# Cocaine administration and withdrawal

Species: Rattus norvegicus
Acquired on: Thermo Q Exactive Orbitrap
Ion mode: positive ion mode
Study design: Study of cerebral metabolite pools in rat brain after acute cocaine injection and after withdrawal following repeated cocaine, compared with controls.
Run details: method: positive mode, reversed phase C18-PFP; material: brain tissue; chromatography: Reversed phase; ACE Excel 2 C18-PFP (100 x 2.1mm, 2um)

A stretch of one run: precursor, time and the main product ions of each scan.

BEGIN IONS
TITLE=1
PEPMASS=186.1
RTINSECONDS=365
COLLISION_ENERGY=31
109.4 7
110.1 100
111.1 8
123.1 9
125.2 6
126.1 10
139.1 9
140.1 8
141.1 6
143.1 10
149.2 7
151.1 7
153.0 32
154.1 16
157.1 12
167.1 80
168.2 45
169.0 45
END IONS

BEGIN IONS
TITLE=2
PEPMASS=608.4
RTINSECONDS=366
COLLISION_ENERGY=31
311.5 7
323.3 100
324.4 13
337.3 9
340.7 11
559.5 6
573.4 26
575.4 3
589.4 10
590.4 26
591.3 63
END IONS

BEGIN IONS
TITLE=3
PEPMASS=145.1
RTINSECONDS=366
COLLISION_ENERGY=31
85.1 100
86.1 8
101.1 7
103.1 5
127.1 48
END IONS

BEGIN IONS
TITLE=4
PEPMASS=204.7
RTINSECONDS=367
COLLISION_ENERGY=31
84.1 5
145.2 3
154.1 3
158.1 5
159.1 4
160.9 57
163.2 4
168.0 4
169.0 17
170.1 16
172.0 16
173.0 5
177.1 7
179.1 10
186.1 100
187.1 90
188.0 4
END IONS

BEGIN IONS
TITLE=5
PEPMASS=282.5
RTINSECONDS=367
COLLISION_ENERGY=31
153.1 27
181.2 9
219.9 10
222.1 10
223.2 20
236.1 15
237.1 22
239.0 13
247.3 17
250.0 35
251.1 42
253.0 15
254.2 9
255.2 13
263.6 20
264.5 47
265.2 100
266.1 19
END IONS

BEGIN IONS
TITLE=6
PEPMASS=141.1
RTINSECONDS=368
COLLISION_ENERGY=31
58.1 4
84.1 81
85.2 24
97.0 21
109.0 100
123.1 4
127.0 23
141.2 7
END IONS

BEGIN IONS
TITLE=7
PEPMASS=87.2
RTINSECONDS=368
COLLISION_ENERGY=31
55.2 100
57.1 13
69.1 60
END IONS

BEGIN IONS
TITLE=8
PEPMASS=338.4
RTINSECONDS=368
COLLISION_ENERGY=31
109.2 4
121.1 3
135.1 5
149.1 4
163.2 6
170.2 4
184.2 4
191.3 4
198.2 4
212.3 6
226.2 4
240.2 7
254.2 7
268.2 7
282.3 6
303.3 68
321.3 100
322.3 5
END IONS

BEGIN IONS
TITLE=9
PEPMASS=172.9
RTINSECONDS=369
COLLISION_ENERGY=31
141.1 100
END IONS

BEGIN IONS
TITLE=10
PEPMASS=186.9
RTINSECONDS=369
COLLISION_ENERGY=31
111.1 21
113.2 5
123.1 15
126.2 11
127.1 8
129.1 39
140.2 6
141.0 8
143.1 13
144.0 6
151.2 9
154.0 24
155.1 65
158.0 5
159.1 11
168.2 44
169.1 100
170.0 18
END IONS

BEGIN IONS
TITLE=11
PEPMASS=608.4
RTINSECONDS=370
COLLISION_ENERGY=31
558.4 5
559.5 12
573.5 5
589.4 8
590.4 65
591.2 100
END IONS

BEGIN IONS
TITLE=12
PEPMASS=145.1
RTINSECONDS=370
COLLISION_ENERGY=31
85.1 100
86.1 6
101.0 4
103.2 5
127.1 45
END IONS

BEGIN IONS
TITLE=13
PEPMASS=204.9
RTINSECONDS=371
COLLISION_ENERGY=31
84.2 5
129.1 3
145.1 4
149.1 5
154.1 4
159.1 5
160.9 95
169.2 9
170.1 28
172.0 7
173.0 13
176.1 3
177.0 7
179.1 18
186.1 42
187.1 100
188.1 4
END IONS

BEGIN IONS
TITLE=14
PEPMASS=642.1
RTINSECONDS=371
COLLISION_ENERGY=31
251.4 21
339.5 39
549.5 19
555.5 16
595.3 19
596.6 22
605.5 36
606.3 20
608.6 18
609.4 29
610.3 25
613.6 18
614.9 17
619.8 16
622.8 68
623.6 100
629.4 26
641.9 16
END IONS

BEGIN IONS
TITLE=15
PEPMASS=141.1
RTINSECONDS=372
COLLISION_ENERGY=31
84.1 53
85.2 16
97.0 10
109.0 100
123.2 3
127.0 24
141.2 4
END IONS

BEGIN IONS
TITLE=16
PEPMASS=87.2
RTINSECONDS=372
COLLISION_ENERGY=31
55.1 100
57.1 10
69.1 55
END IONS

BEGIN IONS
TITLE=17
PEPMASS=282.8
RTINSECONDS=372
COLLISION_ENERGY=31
134.3 11
153.1 12
223.0 13
227.0 14
233.1 9
237.0 29
239.1 12
246.6 10
247.2 16
250.0 28
251.0 54
253.0 14
253.9 9
255.0 13
264.0 29
265.1 100
266.1 11
267.0 13
END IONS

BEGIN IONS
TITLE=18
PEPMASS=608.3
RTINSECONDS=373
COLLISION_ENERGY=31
267.1 4
557.4 4
558.5 6
559.4 9
574.7 3
589.3 35
590.3 59
591.2 100
END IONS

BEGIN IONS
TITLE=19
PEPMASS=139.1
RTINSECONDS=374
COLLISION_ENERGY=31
107.0 65
121.1 100
125.0 11
139.0 12
END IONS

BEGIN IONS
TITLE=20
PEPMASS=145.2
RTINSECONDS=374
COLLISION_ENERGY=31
85.1 100
86.1 6
103.2 5
127.0 43
END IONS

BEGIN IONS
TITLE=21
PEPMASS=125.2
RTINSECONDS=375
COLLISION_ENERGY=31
93.0 11
107.0 100
125.0 9
END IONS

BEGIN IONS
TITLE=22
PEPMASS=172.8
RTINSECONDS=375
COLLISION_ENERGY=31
141.1 100
END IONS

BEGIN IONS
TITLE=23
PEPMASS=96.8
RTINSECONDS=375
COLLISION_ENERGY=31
55.2 35
68.1 16
69.2 100
78.9 54
END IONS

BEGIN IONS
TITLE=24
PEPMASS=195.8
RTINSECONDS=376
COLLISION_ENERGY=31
154.2 3
163.9 100
END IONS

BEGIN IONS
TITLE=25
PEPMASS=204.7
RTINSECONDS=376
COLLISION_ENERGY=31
126.1 6
149.1 6
154.1 6
158.1 8
159.1 7
160.1 11
161.0 75
169.2 14
170.2 15
172.0 21
173.0 20
174.0 8
175.0 6
176.0 7
177.1 10
179.0 17
186.1 100
187.1 75
END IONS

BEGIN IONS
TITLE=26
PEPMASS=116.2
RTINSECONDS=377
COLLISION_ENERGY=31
70.1 100
84.1 89
END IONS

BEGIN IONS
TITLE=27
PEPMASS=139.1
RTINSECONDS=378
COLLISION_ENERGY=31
107.0 60
121.1 100
125.1 10
139.0 11
END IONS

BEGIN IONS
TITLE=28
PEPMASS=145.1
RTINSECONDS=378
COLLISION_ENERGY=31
85.1 53
86.2 4
99.1 22
127.0 100
END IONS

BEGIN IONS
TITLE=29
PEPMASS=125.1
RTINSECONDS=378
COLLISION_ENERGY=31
93.0 11
107.1 100
125.0 9
END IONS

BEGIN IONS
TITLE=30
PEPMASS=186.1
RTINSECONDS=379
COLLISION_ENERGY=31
110.1 59
111.2 4
126.1 10
139.1 8
140.1 6
141.1 4
142.1 4
143.1 4
153.3 13
153.9 100
155.1 5
157.1 8
158.1 5
167.1 45
168.1 29
169.1 26
170.0 7
171.9 8
END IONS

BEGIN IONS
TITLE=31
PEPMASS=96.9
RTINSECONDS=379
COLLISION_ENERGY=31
55.1 49
67.0 6
68.1 32
69.1 99
70.3 17
79.1 100
97.3 12
END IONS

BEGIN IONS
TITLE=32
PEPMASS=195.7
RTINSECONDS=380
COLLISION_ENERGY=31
164.0 100
END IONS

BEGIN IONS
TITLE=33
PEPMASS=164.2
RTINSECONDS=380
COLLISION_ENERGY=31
107.1 6
118.1 23
131.9 100
133.9 63
149.9 5
END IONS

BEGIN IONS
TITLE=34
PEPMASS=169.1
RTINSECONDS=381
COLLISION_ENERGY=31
107.1 8
109.1 5
123.1 16
125.2 3
126.3 4
137.0 73
140.1 6
141.1 35
151.0 100
152.2 7
END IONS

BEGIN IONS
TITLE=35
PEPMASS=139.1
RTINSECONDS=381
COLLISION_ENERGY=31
107.1 51
121.1 100
125.0 9
139.1 9
END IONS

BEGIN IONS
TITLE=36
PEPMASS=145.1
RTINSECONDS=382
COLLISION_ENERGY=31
85.1 55
86.1 3
99.1 21
127.1 100
END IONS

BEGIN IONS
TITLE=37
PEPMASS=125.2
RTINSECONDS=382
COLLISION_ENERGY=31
93.0 10
107.0 100
125.0 9
END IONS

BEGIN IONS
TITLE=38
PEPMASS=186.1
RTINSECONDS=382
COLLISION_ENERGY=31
110.1 100
111.2 12
123.1 10
126.1 17
139.2 15
140.2 16
141.2 8
143.0 13
151.1 9
153.0 9
154.0 37
155.1 8
157.1 22
158.1 8
167.0 89
168.1 50
169.0 58
170.0 26
END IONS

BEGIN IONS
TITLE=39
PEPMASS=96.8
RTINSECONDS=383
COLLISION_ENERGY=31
55.1 17
67.1 8
68.2 7
69.2 100
70.2 6
79.2 67
97.2 26
END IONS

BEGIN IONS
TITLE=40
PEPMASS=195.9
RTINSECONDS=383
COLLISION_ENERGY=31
164.1 100
END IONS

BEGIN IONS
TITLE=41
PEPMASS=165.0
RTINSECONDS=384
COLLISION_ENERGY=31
118.0 20
132.0 93
133.0 100
134.0 52
135.1 4
149.9 5
END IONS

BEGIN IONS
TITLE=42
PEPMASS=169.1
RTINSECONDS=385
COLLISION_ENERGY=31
107.1 7
109.1 5
123.2 16
125.1 4
126.1 4
137.0 44
140.3 6
141.1 33
150.1 12
151.1 100
152.1 9
END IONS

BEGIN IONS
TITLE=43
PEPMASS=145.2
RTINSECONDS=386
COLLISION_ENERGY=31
85.1 41
99.0 24
127.1 100
END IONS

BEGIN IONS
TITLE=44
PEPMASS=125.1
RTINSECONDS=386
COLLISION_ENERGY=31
93.1 11
107.1 100
125.1 11
END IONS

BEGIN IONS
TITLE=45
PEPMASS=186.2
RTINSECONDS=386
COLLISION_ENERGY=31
110.1 96
111.2 13
123.2 17
126.1 16
139.2 16
140.3 17
141.1 12
143.1 11
151.1 11
153.2 8
154.1 27
155.0 10
157.1 25
158.0 12
167.1 100
168.1 51
169.0 91
170.0 41
END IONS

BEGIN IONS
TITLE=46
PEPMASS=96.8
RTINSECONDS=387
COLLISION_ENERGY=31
55.1 16
68.5 5
69.2 29
79.1 100
END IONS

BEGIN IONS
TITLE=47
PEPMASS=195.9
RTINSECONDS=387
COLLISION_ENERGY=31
164.0 100
END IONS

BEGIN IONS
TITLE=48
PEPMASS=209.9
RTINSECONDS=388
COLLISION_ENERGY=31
139.1 8
163.0 9
164.0 5
167.1 6
177.9 100
180.0 3
182.0 3
191.1 4
192.1 4
END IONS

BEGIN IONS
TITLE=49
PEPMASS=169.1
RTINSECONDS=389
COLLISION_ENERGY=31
107.1 9
109.2 6
123.1 17
136.3 3
137.0 35
140.1 5
141.1 38
150.3 12
151.1 100
152.2 8
END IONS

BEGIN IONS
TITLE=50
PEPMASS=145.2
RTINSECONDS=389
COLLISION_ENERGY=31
85.1 43
99.1 22
127.0 100
END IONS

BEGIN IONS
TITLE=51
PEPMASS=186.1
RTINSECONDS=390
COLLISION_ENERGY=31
110.1 99
111.2 12
123.2 17
126.1 11
139.2 17
140.1 17
141.0 9
143.1 13
151.1 10
153.2 11
154.1 26
155.1 8
157.3 29
158.2 9
167.1 100
168.2 67
169.1 90
170.0 53
END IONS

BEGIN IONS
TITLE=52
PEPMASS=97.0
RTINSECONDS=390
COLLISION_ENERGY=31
55.1 8
68.2 4
69.1 16
79.1 100
END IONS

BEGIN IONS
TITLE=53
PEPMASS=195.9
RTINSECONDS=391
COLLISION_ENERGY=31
164.0 100
END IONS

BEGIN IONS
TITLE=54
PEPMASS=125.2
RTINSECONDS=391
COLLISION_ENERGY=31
93.1 11
107.1 100
125.1 10
END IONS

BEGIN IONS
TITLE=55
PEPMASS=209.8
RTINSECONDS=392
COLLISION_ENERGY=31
139.1 7
163.0 15
164.0 6
167.2 7
177.9 100
182.1 3
191.1 5
192.0 5
END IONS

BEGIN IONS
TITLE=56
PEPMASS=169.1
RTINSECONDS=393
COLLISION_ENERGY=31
107.1 7
109.2 5
123.1 14
137.0 21
140.2 6
141.1 33
150.2 11
151.1 100
152.1 6
END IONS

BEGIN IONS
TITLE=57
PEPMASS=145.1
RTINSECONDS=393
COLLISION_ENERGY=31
85.1 40
99.1 24
127.0 100
END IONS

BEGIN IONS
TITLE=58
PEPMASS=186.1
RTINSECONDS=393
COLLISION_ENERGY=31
95.0 7
104.1 7
110.1 64
111.2 8
120.1 13
123.2 19
126.2 10
139.2 14
140.2 12
141.1 8
143.0 14
151.1 11
154.0 18
157.0 21
167.1 79
168.2 46
169.0 100
170.1 72
END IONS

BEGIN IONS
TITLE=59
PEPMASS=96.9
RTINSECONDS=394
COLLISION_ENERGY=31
55.2 12
69.0 17
79.1 100
END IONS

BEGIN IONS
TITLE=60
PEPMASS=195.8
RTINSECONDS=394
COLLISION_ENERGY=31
163.9 100
END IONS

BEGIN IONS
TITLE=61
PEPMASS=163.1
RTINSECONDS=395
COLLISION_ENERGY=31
89.1 31
101.0 8
105.1 3
107.1 100
116.0 5
117.1 16
118.0 18
119.1 7
130.0 13
131.1 29
132.0 86
133.9 54
135.1 5
144.1 8
145.0 28
149.9 5
END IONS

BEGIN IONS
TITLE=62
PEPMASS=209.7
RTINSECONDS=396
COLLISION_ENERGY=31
139.2 12
163.0 28
164.1 9
167.1 14
176.9 6
177.9 100
180.0 4
182.0 5
191.1 7
192.1 7
END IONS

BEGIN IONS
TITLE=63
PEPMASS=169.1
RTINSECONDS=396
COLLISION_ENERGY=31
107.2 7
109.2 6
122.4 3
123.2 17
137.0 18
140.1 5
141.1 41
150.3 17
151.1 100
152.2 5
END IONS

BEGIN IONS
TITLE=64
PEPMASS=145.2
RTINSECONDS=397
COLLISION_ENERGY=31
85.1 48
86.1 4
99.1 23
127.1 100
END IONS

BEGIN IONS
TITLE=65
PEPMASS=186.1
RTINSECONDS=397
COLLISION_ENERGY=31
104.1 9
110.1 91
111.2 11
120.1 14
123.1 16
126.1 11
139.1 19
140.1 15
143.0 22
151.2 14
153.0 12
153.9 17
157.1 26
158.1 10
167.1 100
168.2 55
169.1 100
170.1 96
END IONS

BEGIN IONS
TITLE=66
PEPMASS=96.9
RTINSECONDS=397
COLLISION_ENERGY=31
68.9 8
79.1 100
END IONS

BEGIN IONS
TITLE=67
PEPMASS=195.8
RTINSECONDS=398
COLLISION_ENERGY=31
164.0 100
END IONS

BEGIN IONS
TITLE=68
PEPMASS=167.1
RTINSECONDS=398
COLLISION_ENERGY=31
105.0 4
107.3 6
109.2 3
120.2 18
121.1 42
123.1 10
124.1 5
125.2 6
134.1 9
135.0 100
136.1 4
137.2 4
138.1 13
139.1 16
148.1 10
149.1 45
150.1 4
152.8 5
END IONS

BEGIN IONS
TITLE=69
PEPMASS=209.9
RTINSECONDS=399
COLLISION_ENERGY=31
139.1 7
163.1 12
164.1 7
167.2 7
177.9 100
191.1 4
192.1 4
END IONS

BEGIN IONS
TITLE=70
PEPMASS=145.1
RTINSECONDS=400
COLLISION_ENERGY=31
85.1 36
99.1 28
127.0 100
END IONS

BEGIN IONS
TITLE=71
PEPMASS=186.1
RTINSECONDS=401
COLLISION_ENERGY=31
95.1 9
104.1 9
110.1 87
111.1 12
120.1 13
123.1 21
138.2 7
139.1 24
140.1 17
143.1 13
151.1 12
153.2 11
154.0 11
157.1 25
167.1 100
168.2 63
169.1 94
170.0 88
END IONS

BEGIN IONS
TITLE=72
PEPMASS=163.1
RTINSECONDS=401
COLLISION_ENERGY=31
89.1 24
101.2 5
105.0 3
107.1 84
116.0 4
117.1 14
118.1 21
119.0 8
130.0 11
131.1 18
131.9 100
133.9 65
135.0 5
144.2 6
145.1 19
146.0 3
150.0 5
END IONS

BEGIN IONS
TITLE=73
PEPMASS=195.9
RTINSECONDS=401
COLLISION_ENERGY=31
163.9 100
END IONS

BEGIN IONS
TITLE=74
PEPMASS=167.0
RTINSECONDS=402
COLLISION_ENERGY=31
105.1 8
107.2 10
109.1 4
120.1 39
121.1 65
123.2 12
124.1 13
125.1 11
130.0 5
134.0 14
135.0 100
136.1 9
138.2 30
139.2 26
148.0 20
149.0 83
150.0 10
153.0 5
END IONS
